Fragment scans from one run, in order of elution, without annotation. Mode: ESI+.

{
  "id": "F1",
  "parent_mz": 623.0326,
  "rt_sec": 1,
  "peaks": [[623.0328, 1000], [540.0060, 908], [477.9894, 311], [558.0165, 289], [475.9938, 198], [393.9714, 166], [455.9865, 154], [413.9774, 124], [415.9727, 107], [541.0101, 105], [331.9535, 83], [351.9600, 74], [457.9830, 51], [289.9438, 44], [287.9481, 39], [395.9646, 38], [329.9590, 38]]
}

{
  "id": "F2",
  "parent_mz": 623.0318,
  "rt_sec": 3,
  "peaks": [[623.0324, 1000], [540.0062, 916], [477.9896, 336], [558.0174, 302], [475.9937, 198], [455.9877, 175], [393.9704, 171], [413.9777, 130], [415.9728, 111], [331.9534, 93], [541.0094, 92], [351.9598, 68], [457.9854, 55], [289.9430, 53], [353.9548, 40], [269.9369, 40], [395.9675, 38], [291.9377, 38]]
}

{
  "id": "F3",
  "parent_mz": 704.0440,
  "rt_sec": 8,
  "peaks": [[644.0126, 1000], [602.0292, 183], [645.0209, 173], [622.0361, 124], [603.0287, 110], [685.9971, 72], [405.8930, 59], [133.9737, 53], [333.2311, 48], [447.3315, 48], [624.0380, 46]]
}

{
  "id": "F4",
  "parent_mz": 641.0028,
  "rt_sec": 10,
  "peaks": [[602.0240, 1000], [603.0225, 276], [514.7890, 135]]
}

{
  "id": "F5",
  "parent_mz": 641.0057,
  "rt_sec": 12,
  "peaks": [[602.0226, 1000], [603.0247, 214], [629.1088, 120], [622.0208, 117], [434.8513, 115]]
}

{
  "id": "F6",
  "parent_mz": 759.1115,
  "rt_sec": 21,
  "peaks": [[622.0286, 1000], [121.0645, 301], [623.0314, 151], [138.0902, 89], [558.0157, 32], [136.0624, 29], [122.0666, 22]]
}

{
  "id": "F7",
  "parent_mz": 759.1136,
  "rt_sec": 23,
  "peaks": [[622.0303, 1000], [121.0647, 307], [623.0314, 148], [138.0920, 57], [540.0043, 28], [624.0365, 26], [122.0675, 23]]
}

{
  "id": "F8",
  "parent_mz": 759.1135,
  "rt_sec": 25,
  "peaks": [[622.0286, 1000], [121.0648, 305], [623.0303, 114], [138.0917, 70], [122.0681, 30], [540.0043, 27], [624.0364, 24]]
}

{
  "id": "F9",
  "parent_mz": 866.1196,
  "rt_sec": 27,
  "peaks": [[245.0997, 1000], [644.0109, 410], [246.1047, 106], [645.0123, 67], [247.1021, 30]]
}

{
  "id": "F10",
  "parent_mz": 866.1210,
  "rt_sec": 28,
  "peaks": [[245.1000, 1000], [644.0109, 453], [246.1019, 104], [645.0163, 54], [247.1010, 36], [263.1107, 21]]
}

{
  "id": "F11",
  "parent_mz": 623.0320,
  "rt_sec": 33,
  "peaks": [[623.0321, 1000], [540.0065, 907], [477.9885, 370], [558.0168, 301], [475.9929, 178], [455.9874, 178], [393.9707, 168], [415.9719, 134], [413.9756, 113], [541.0080, 106], [331.9537, 98], [351.9605, 61], [289.9429, 56], [478.9882, 44], [269.9380, 41], [457.9856, 40], [287.9492, 37], [353.9556, 36]]
}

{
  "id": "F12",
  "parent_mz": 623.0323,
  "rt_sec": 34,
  "peaks": [[540.0071, 1000], [623.0335, 959], [477.9890, 368], [558.0175, 338], [475.9934, 229], [393.9718, 222], [455.9894, 191], [413.9768, 140], [415.9715, 139], [541.0078, 138], [331.9534, 102], [351.9590, 89], [457.9840, 74], [289.9434, 73], [353.9566, 49], [395.9695, 45], [269.9379, 42], [291.9398, 41]]
}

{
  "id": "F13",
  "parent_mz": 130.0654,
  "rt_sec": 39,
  "peaks": [[130.0639, 1000], [103.0530, 207], [104.0512, 41]]
}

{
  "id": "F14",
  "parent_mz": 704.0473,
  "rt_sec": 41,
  "peaks": [[644.0100, 1000], [645.0103, 123], [602.0360, 88], [582.0128, 66], [519.1533, 59], [637.9712, 54]]
}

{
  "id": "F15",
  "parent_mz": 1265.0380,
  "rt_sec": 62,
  "peaks": [[644.0118, 1000], [645.0157, 253], [622.0250, 152], [762.8456, 56], [895.1743, 48], [384.0555, 46]]
}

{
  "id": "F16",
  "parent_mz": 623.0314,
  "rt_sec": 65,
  "peaks": [[623.0320, 1000], [540.0063, 911], [477.9891, 336], [558.0162, 287], [475.9940, 229], [393.9702, 196], [455.9880, 179], [413.9775, 122], [415.9719, 114], [541.0090, 109], [331.9555, 91], [351.9604, 59], [289.9454, 54], [457.9839, 46], [478.9877, 45], [290.9283, 40], [269.9379, 39], [395.9666, 38]]
}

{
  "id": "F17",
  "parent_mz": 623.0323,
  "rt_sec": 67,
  "peaks": [[623.0317, 1000], [540.0057, 925], [477.9894, 338], [558.0161, 316], [475.9921, 187], [393.9711, 187], [455.9879, 141], [413.9767, 123], [541.0093, 114], [415.9732, 112], [331.9536, 94], [351.9604, 81], [457.9851, 62], [289.9442, 50], [559.0186, 43], [478.9906, 42], [287.9483, 40], [269.9356, 39]]
}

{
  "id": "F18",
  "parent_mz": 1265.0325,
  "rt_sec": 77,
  "peaks": [[644.0118, 1000], [622.0233, 135], [645.0054, 121], [646.0232, 73], [623.0238, 47], [223.0811, 46]]
}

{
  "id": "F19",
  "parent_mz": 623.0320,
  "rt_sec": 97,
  "peaks": [[623.0317, 1000], [540.0060, 893], [477.9883, 335], [558.0170, 294], [475.9937, 196], [393.9701, 172], [455.9869, 160], [415.9716, 118], [413.9775, 116], [541.0108, 115], [331.9538, 85], [351.9600, 72], [289.9435, 65], [457.9830, 59], [559.0209, 47], [287.9479, 43], [353.9550, 41], [478.9878, 37]]
}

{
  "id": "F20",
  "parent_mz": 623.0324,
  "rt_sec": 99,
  "peaks": [[623.0323, 1000], [540.0064, 980], [477.9892, 344], [558.0156, 311], [475.9925, 216], [455.9878, 167], [393.9703, 165], [413.9765, 121], [415.9734, 117], [331.9537, 98], [541.0094, 97], [457.9832, 66], [351.9604, 65], [289.9440, 53], [395.9645, 41], [269.9367, 40], [478.9906, 40], [559.0150, 38]]
}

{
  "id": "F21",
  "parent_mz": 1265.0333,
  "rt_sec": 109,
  "peaks": [[644.0121, 1000], [645.0168, 152], [622.0395, 143], [623.0369, 37], [731.7026, 34]]
}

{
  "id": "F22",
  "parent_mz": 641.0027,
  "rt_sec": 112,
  "peaks": [[602.0320, 1000], [641.0003, 337], [540.0085, 243], [190.9756, 185], [546.0853, 161], [622.0480, 154]]
}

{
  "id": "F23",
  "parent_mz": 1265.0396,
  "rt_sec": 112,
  "peaks": [[644.0129, 1000], [622.0182, 117], [645.0222, 110], [540.8465, 42], [646.0201, 42], [706.6248, 38], [628.8638, 37]]
}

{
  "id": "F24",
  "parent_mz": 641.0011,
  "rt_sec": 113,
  "peaks": [[602.0234, 1000], [641.0060, 324], [622.0203, 254], [603.0264, 191], [576.5805, 173], [454.9715, 171]]
}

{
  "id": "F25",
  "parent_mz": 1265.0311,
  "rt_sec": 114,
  "peaks": [[644.0128, 1000], [645.0200, 170], [622.0245, 127], [547.9036, 40]]
}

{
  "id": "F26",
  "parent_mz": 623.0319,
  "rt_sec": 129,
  "peaks": [[540.0069, 1000], [623.0320, 992], [477.9896, 357], [558.0167, 308], [393.9709, 212], [475.9937, 205], [455.9878, 199], [415.9719, 142], [413.9763, 123], [541.0100, 104], [331.9526, 94], [351.9603, 81], [289.9425, 69], [457.9842, 52], [287.9480, 39], [309.9532, 38]]
}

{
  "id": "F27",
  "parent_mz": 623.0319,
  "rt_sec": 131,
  "peaks": [[623.0330, 1000], [540.0067, 963], [477.9892, 383], [558.0176, 317], [393.9720, 185], [455.9873, 179], [475.9929, 175], [415.9724, 135], [541.0092, 125], [331.9535, 114], [413.9769, 108], [351.9580, 59], [289.9446, 58], [457.9841, 55], [287.9499, 48], [395.9654, 47], [478.9894, 45], [291.9415, 42]]
}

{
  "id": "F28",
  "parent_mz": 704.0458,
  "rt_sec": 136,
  "peaks": [[644.0073, 1000], [645.0131, 112], [601.9945, 80], [602.0399, 52], [582.0260, 46], [190.9556, 44]]
}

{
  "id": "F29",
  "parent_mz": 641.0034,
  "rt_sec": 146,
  "peaks": [[602.0247, 1000], [540.0056, 199], [430.8505, 186], [602.9993, 183], [637.9758, 178]]
}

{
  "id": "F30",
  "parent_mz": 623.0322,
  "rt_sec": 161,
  "peaks": [[623.0319, 1000], [540.0053, 910], [477.9895, 319], [558.0162, 310], [475.9942, 184], [393.9696, 177], [455.9877, 154], [413.9767, 123], [541.0086, 113], [415.9714, 110], [351.9597, 78], [331.9520, 76], [289.9438, 68], [457.9831, 65], [395.9669, 38]]
}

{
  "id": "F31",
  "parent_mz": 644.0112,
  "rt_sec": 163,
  "peaks": [[644.0089, 1000], [602.0223, 435], [603.0277, 109], [541.9996, 100], [544.2713, 82], [582.7731, 72], [375.3824, 71], [518.0084, 69], [351.2426, 64], [625.1531, 61], [637.9828, 60], [249.0603, 58], [180.9063, 53], [376.1405, 53], [438.9986, 52]]
}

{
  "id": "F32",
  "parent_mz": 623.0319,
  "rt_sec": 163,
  "peaks": [[623.0321, 1000], [540.0062, 983], [477.9893, 369], [558.0166, 308], [393.9705, 204], [475.9937, 203], [455.9880, 158], [413.9756, 130], [415.9715, 126], [541.0084, 110], [331.9534, 93], [351.9607, 66], [289.9423, 54], [457.9853, 52], [291.9375, 46], [353.9543, 43], [478.9933, 42], [333.9490, 41]]
}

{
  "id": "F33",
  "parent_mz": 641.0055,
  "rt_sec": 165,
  "peaks": [[602.0237, 1000], [603.0324, 225], [641.0023, 140], [455.9926, 129], [520.7800, 80], [595.0671, 74], [377.2531, 70], [599.9605, 68]]
}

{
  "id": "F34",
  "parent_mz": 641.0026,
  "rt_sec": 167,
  "peaks": [[602.0242, 1000], [603.0316, 359], [540.0034, 146], [641.0086, 106], [455.9872, 85], [110.0734, 83], [477.9841, 79], [518.0037, 74], [107.0476, 63], [521.4249, 63]]
}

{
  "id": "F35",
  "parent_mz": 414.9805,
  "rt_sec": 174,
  "peaks": [[255.0666, 1000], [335.0204, 199], [256.0680, 182], [336.0225, 42], [257.0705, 38], [272.8533, 31], [337.0222, 22]]
}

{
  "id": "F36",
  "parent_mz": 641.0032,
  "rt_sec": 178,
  "peaks": [[602.0169, 1000], [641.0032, 397], [603.0356, 206], [507.1482, 170], [487.3146, 158], [477.9893, 155], [215.1041, 151], [423.1801, 136], [250.9314, 115]]
}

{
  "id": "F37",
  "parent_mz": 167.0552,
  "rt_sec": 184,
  "peaks": [[133.0152, 1000], [151.0243, 776], [167.0590, 433], [152.0290, 242], [120.0823, 191], [122.0796, 189], [115.0077, 187], [109.0739, 158]]
}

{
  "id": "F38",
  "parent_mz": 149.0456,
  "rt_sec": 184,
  "peaks": [[133.0130, 1000], [115.0034, 339], [134.0110, 122], [149.0434, 88], [122.9886, 66], [138.9921, 62]]
}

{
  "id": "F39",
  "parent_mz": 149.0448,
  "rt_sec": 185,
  "peaks": [[133.0139, 1000], [115.0043, 331], [134.0166, 175], [107.0511, 127], [138.9901, 121], [135.0132, 84], [131.9733, 74], [104.9804, 67], [118.9879, 55], [106.9794, 53], [125.0030, 51]]
}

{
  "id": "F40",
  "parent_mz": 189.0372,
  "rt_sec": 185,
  "peaks": [[169.0345, 1000], [167.0553, 191], [151.0246, 187], [170.0343, 113], [133.0123, 88], [168.0570, 27], [149.0466, 24]]
}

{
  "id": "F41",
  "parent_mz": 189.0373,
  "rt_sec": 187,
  "peaks": [[169.0346, 1000], [167.0558, 222], [151.0231, 185], [170.0353, 131], [133.0135, 80], [149.0458, 31]]
}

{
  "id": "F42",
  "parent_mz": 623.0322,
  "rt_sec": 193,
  "peaks": [[623.0316, 1000], [540.0052, 940], [477.9894, 356], [558.0167, 311], [475.9933, 220], [393.9696, 215], [455.9862, 207], [413.9756, 143], [415.9724, 128], [541.0093, 106], [331.9522, 96], [351.9603, 78], [289.9439, 68], [457.9844, 54], [478.9894, 54], [353.9549, 45], [287.9478, 39], [290.9261, 37]]
}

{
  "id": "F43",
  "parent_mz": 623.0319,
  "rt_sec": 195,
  "peaks": [[540.0059, 1000], [623.0326, 990], [477.9897, 364], [558.0172, 351], [475.9934, 232], [393.9703, 230], [455.9875, 204], [415.9722, 137], [413.9770, 137], [331.9545, 126], [541.0068, 114], [351.9607, 92], [457.9820, 72], [289.9442, 69], [353.9542, 59], [287.9478, 57], [559.0193, 46], [333.9493, 43]]
}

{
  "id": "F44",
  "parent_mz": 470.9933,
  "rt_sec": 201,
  "peaks": [[326.9944, 1000], [327.9954, 172], [358.9816, 100], [345.0111, 91], [406.9486, 89], [368.0157, 81], [255.0689, 68], [340.9763, 67], [324.9773, 63], [363.0331, 62], [258.9694, 59], [308.9830, 58], [129.0979, 55], [328.9931, 55], [330.9773, 54], [360.9950, 53], [300.0565, 51], [163.0824, 43]]
}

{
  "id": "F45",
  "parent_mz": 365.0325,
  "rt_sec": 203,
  "peaks": [[285.0765, 1000], [270.0526, 216], [286.0797, 151], [229.0886, 38], [271.0564, 38], [225.0554, 37], [242.0583, 34], [287.0853, 24]]
}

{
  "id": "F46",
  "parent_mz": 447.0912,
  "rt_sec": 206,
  "peaks": [[271.0589, 1000], [273.0752, 249], [272.0630, 163], [153.0206, 102], [113.0260, 58], [124.0743, 41], [141.0154, 37], [387.0317, 34], [231.0327, 31], [295.0712, 29], [359.0378, 29], [360.9948, 29], [254.0731, 28], [285.0790, 27]]
}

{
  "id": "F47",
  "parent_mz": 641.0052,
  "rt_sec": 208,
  "peaks": [[602.0206, 1000], [641.0043, 270], [603.0204, 241], [622.0115, 226], [148.0377, 202], [612.8612, 167], [480.5770, 154], [608.5159, 154], [171.1156, 149], [152.0567, 147], [321.9130, 147]]
}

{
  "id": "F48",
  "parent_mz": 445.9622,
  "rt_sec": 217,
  "peaks": [[361.0009, 1000], [358.9860, 933], [422.9445, 613], [340.9752, 541], [404.9346, 317], [312.9821, 251], [324.9786, 205], [314.9926, 154], [342.9884, 149], [362.9990, 135], [424.9936, 120], [341.9812, 110], [362.0006, 107], [353.9820, 104], [359.9886, 104], [348.9940, 95], [271.0597, 94], [423.9454, 92]]
}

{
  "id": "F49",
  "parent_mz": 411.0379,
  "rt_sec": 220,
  "peaks": [[331.0810, 1000], [315.0470, 312], [332.0852, 169], [316.0576, 137], [270.0540, 75], [287.0552, 56], [317.0615, 44], [299.0595, 36], [333.0844, 33], [284.0708, 33], [191.1042, 21], [301.0325, 20]]
}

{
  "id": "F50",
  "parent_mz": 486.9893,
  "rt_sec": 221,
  "peaks": [[361.0006, 1000], [324.9831, 385], [384.0148, 365], [342.9894, 331], [358.9875, 200], [362.0115, 180], [340.9737, 160], [382.0208, 129], [376.9955, 121], [442.9998, 114], [363.0024, 113], [325.9895, 111], [379.0316, 109], [290.9897, 94], [463.9842, 72], [367.0057, 71], [326.9800, 70], [314.9974, 66]]
}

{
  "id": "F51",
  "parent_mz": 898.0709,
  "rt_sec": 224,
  "peaks": [[277.0470, 1000], [644.0129, 191], [278.0523, 125], [255.0610, 86], [344.9615, 33], [645.0141, 25], [388.9431, 23]]
}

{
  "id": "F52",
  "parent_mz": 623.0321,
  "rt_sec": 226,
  "peaks": [[623.0313, 1000], [540.0069, 977], [477.9886, 349], [558.0165, 330], [475.9938, 201], [393.9703, 196], [455.9865, 175], [413.9770, 146], [415.9722, 143], [541.0085, 125], [331.9539, 106], [351.9594, 67], [289.9439, 65], [457.9842, 47], [478.9880, 45], [290.9265, 43], [559.0217, 43], [395.9669, 41]]
}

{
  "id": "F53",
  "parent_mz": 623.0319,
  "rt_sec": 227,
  "peaks": [[623.0316, 1000], [540.0057, 850], [477.9893, 311], [558.0164, 284], [475.9943, 211], [393.9702, 184], [455.9868, 148], [413.9768, 119], [415.9722, 111], [541.0085, 106], [331.9539, 89], [351.9579, 66], [457.9807, 52], [289.9424, 49], [478.9866, 47], [353.9554, 40], [559.0181, 39], [290.9283, 36]]
}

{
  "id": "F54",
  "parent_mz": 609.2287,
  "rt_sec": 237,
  "peaks": [[550.1899, 1000], [532.1833, 951], [568.2053, 825], [551.1992, 434], [569.2059, 380], [533.1819, 222], [552.1959, 198], [586.2166, 187], [570.2032, 169], [534.1850, 158], [516.1851, 88], [566.2034, 81], [553.2249, 77], [356.0612, 73], [587.2188, 68], [548.1965, 67], [530.1845, 63], [571.2411, 63]]
}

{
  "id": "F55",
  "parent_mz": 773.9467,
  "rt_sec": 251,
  "peaks": [[462.2660, 1000], [480.2757, 454], [463.2695, 319], [498.2887, 259], [337.2528, 178], [481.2804, 133], [516.2980, 102], [464.2686, 85], [499.2868, 73], [338.2528, 46], [482.2777, 38], [500.2875, 35], [517.3072, 20]]
}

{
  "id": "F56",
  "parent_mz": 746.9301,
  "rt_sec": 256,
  "peaks": [[464.2822, 1000], [480.2768, 288], [465.2849, 251], [462.2664, 141], [482.2909, 139], [481.2795, 81], [498.2886, 80], [466.2846, 64], [483.2934, 41], [126.0219, 36], [463.2701, 35], [339.2677, 31], [500.3033, 29], [208.0625, 27], [337.2532, 25], [499.2926, 24], [355.2629, 20]]
}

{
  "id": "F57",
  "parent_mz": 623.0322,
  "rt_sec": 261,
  "peaks": [[623.0308, 1000], [540.0049, 940], [477.9878, 347], [558.0158, 315], [475.9915, 199], [393.9702, 185], [455.9874, 172], [413.9758, 125], [415.9716, 115], [541.0070, 103], [331.9531, 99], [351.9600, 66], [289.9434, 58], [457.9833, 49], [269.9364, 43], [287.9467, 41], [478.9874, 41], [353.9551, 39]]
}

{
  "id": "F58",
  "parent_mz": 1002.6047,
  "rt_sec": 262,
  "peaks": [[464.2825, 1000], [465.2855, 508], [482.2926, 241], [466.2839, 147], [483.2962, 77], [500.3031, 54], [339.2677, 35], [467.2847, 26], [999.5991, 26], [484.2940, 25]]
}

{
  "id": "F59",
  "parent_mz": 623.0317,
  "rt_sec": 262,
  "peaks": [[623.0309, 1000], [540.0052, 951], [477.9887, 354], [558.0167, 299], [475.9930, 200], [393.9699, 188], [455.9873, 177], [541.0090, 121], [415.9713, 120], [413.9759, 115], [331.9543, 87], [351.9590, 68], [289.9425, 60], [457.9818, 49], [353.9557, 39]]
}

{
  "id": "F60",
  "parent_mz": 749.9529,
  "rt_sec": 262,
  "peaks": [[464.2821, 1000], [465.2853, 300], [482.2929, 115], [466.2837, 80], [483.2957, 34], [339.2676, 31]]
}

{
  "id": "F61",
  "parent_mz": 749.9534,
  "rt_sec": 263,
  "peaks": [[464.2820, 1000], [465.2854, 279], [482.2931, 123], [466.2835, 77], [483.2967, 36], [339.2684, 29]]
}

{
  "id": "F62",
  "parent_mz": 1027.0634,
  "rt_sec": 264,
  "peaks": [[464.2827, 1000], [482.2937, 360], [465.2848, 290], [500.3041, 120], [483.2952, 106], [518.2029, 103], [981.4808, 91], [466.2827, 80], [1017.5012, 80], [999.6034, 73], [999.4937, 54], [982.4805, 52], [522.2880, 48], [501.3075, 46], [1000.6059, 45], [1018.5037, 39], [1000.4888, 37], [484.2948, 36]]
}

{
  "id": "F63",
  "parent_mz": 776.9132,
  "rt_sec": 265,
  "peaks": [[464.2826, 1000], [518.2009, 359], [465.2852, 299], [519.2034, 124], [482.2927, 95], [466.2834, 87], [536.2119, 68], [520.2031, 60], [339.2669, 40], [516.2064, 28], [483.2994, 26], [537.2198, 26], [208.0632, 22]]
}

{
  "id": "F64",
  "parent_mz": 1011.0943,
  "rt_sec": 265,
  "peaks": [[522.2852, 1000], [464.2827, 945], [482.2927, 427], [523.2891, 313], [465.2861, 270], [500.3043, 160], [483.2954, 114], [999.6006, 112], [504.2725, 101], [524.2867, 87], [466.2852, 76], [1000.5999, 65], [501.3060, 53], [484.2939, 38], [486.2659, 36], [525.2898, 24], [1001.6059, 24], [505.2782, 22]]
}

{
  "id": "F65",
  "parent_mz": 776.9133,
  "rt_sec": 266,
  "peaks": [[464.2824, 1000], [518.2011, 365], [465.2844, 303], [519.2044, 113], [466.2851, 104], [536.2125, 82], [482.2937, 81], [520.2017, 54], [339.2683, 53], [201.1633, 31], [537.2160, 27], [516.2034, 27], [208.0644, 26], [483.2966, 25], [521.2037, 25]]
}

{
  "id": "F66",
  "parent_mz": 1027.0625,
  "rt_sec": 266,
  "peaks": [[464.2820, 1000], [482.2924, 361], [465.2846, 273], [500.3041, 139], [483.2955, 114], [518.1992, 94], [981.4747, 75], [466.2860, 73], [1017.5016, 72], [982.4727, 62], [1000.6007, 59], [999.5964, 59], [999.4869, 59], [522.2860, 47], [501.3099, 37], [523.2858, 32], [1018.4998, 32], [484.2941, 32]]
}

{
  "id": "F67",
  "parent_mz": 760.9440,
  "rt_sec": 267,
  "peaks": [[464.2820, 1000], [522.2850, 683], [465.2848, 346], [504.2751, 277], [486.2644, 259], [523.2889, 177], [482.2950, 131], [466.2849, 93], [505.2778, 76], [524.2853, 63], [487.2656, 61], [483.2977, 49], [339.2675, 35], [500.3007, 28], [506.2795, 21], [148.0052, 21], [488.2605, 21]]
}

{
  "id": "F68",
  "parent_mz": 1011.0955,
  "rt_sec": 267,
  "peaks": [[522.2851, 1000], [464.2817, 936], [482.2922, 383], [523.2880, 284], [465.2859, 251], [500.3034, 160], [483.2957, 112], [504.2752, 101], [999.5991, 95], [524.2861, 84], [466.2833, 77], [1000.6048, 66], [501.3049, 58], [486.2631, 32], [484.2953, 31], [505.2784, 30], [1001.5990, 24], [525.2866, 22]]
}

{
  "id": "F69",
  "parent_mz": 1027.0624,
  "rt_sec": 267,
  "peaks": [[464.2826, 1000], [482.2924, 361], [465.2850, 309], [500.3031, 118], [483.2947, 111], [518.2016, 99], [466.2824, 92], [1017.4960, 83], [981.4767, 80], [982.4774, 61], [999.5992, 60], [522.2853, 49], [1000.6005, 46], [999.4872, 41], [1018.4988, 40], [523.2842, 37], [501.3033, 36], [484.2934, 33]]
}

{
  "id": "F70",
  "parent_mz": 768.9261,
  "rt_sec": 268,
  "peaks": [[464.2823, 1000], [465.2859, 273], [522.2871, 137], [466.2880, 82], [339.2674, 71], [502.2305, 69], [482.2944, 66], [504.2760, 49], [523.2916, 37], [321.2573, 32], [486.2719, 30], [208.0638, 28], [288.1264, 25], [483.2997, 23], [201.1643, 21], [503.2333, 21]]
}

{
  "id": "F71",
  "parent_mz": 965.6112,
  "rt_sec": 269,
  "peaks": [[412.2836, 1000], [430.2942, 733], [413.2872, 294], [466.3152, 291], [448.3044, 262], [431.2983, 189], [337.2523, 176], [464.2819, 161], [467.3188, 77], [449.3076, 73], [414.2918, 47], [465.2836, 47], [338.2565, 47], [319.2414, 36], [482.2922, 27], [432.3029, 25]]
}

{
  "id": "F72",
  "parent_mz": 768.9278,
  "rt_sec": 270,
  "peaks": [[464.2824, 1000], [465.2849, 312], [522.2873, 155], [504.2714, 74], [466.2807, 68], [482.2906, 62], [502.2269, 59], [339.2651, 52], [201.1628, 34], [340.2699, 26], [467.2785, 26], [523.2854, 24], [486.2647, 22], [208.0614, 21]]
}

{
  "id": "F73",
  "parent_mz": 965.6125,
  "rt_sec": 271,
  "peaks": [[412.2835, 1000], [430.2945, 660], [413.2870, 265], [448.3056, 256], [337.2512, 239], [466.3145, 233], [464.2834, 230], [431.2993, 184], [467.3212, 71], [449.3098, 70], [465.2865, 58], [338.2569, 50], [414.2886, 50], [319.2413, 36], [432.3001, 34], [482.2898, 28]]
}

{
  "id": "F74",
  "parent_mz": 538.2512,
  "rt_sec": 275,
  "peaks": [[538.2507, 1000], [520.2370, 211], [518.2029, 100], [502.2290, 78], [521.2437, 48], [148.0056, 33], [519.2131, 32], [486.2654, 17], [517.2151, 16], [107.0846, 15], [522.2413, 14], [503.2251, 13], [201.1636, 12], [410.1041, 12], [499.2018, 11], [504.2358, 11], [487.2694, 10], [450.1272, 10]]
}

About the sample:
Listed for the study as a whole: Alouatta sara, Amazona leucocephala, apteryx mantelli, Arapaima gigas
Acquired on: maXis
Extract: methanol, 6x diluted
Method: Kinetex Polar C18, qTOF maXis, positive mode
Project: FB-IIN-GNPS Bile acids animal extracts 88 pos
